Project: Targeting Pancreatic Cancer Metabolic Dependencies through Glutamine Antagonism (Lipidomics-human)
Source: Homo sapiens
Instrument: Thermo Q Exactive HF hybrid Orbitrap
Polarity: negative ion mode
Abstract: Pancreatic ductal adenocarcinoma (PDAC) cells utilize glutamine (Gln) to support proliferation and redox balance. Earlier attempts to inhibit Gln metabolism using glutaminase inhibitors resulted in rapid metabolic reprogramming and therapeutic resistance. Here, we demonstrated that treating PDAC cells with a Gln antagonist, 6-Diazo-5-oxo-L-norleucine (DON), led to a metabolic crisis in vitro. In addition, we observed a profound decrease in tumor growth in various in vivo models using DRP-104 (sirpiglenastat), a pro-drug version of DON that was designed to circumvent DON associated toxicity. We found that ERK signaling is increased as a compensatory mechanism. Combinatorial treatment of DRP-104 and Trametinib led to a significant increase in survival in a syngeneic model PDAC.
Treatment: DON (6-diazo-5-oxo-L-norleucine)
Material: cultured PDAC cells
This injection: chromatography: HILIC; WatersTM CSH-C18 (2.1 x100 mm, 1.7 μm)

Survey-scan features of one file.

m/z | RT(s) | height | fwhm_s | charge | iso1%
318.0091 | 608 | 4.2e4 | 13 | - | -
152.8824 | 608 | 3.6e4 | 14 | - | -
154.8674 | 608 | 3.1e4 | 7 | - | -
216.9726 | 608 | 2.6e4 | 11 | - | -
252.8833 | 608 | 2.3e4 | 7 | - | -
77.7778 | 608 | 2.0e4 | 23 | - | -
282.0325 | 609 | 1.3e5 | 11 | - | -
326.0634 | 609 | 1.1e5 | 9 | 1 | 12
214.9747 | 609 | 9.4e4 | 12 | - | -
77.7218 | 609 | 6.0e4 | 19 | - | -
165.0399 | 609 | 5.7e4 | 10 | - | -
121.4750 | 609 | 5.4e4 | 17 | - | -
360.0092 | 609 | 4.6e4 | 8 | - | -
266.8031 | 609 | 3.6e4 | 20 | - | -
161.8406 | 609 | 3.1e4 | 19 | - | -
216.9707 | 609 | 2.7e4 | 9 | - | -
77.7444 | 609 | 2.4e4 | 24 | - | -
199.0756 | 609 | 2.4e4 | 51 | - | -
138.8739 | 611 | 6.1e4 | 10 | - | -
164.8379 | 611 | 4.0e4 | 9 | - | -
165.0390 | 611 | 4.0e4 | 16 | - | -
94.9914 | 611 | 3.4e4 | 45 | - | -
327.0553 | 611 | 3.1e4 | 10 | - | -
159.9042 | 611 | 2.4e4 | 16 | - | -
210.8414 | 611 | 2.4e4 | 19 | - | -
438.9827 | 611 | 2.3e4 | 12 | - | -
196.0638 | 611 | 2.3e4 | 24 | - | -
111.0073 | 611 | 2.2e4 | 23 | - | -
259.9198 | 612 | 1.4e5 | 15 | 1 | 15
289.0685 | 612 | 1.1e5 | 10 | - | -
121.4967 | 612 | 9.4e4 | 13 | - | -
77.7554 | 612 | 9.3e4 | 13 | - | -
160.8405 | 612 | 7.7e4 | 29 | - | -
268.8003 | 612 | 6.2e4 | 19 | - | -
162.8395 | 612 | 5.6e4 | 7 | - | -
270.7970 | 612 | 5.1e4 | 13 | - | -
485.8938 | 612 | 5.0e4 | 10 | - | -
136.8762 | 612 | 4.9e4 | 10 | - | -
208.8790 | 612 | 4.6e4 | 15 | - | -
92.9109 | 612 | 4.5e4 | 11 | - | -
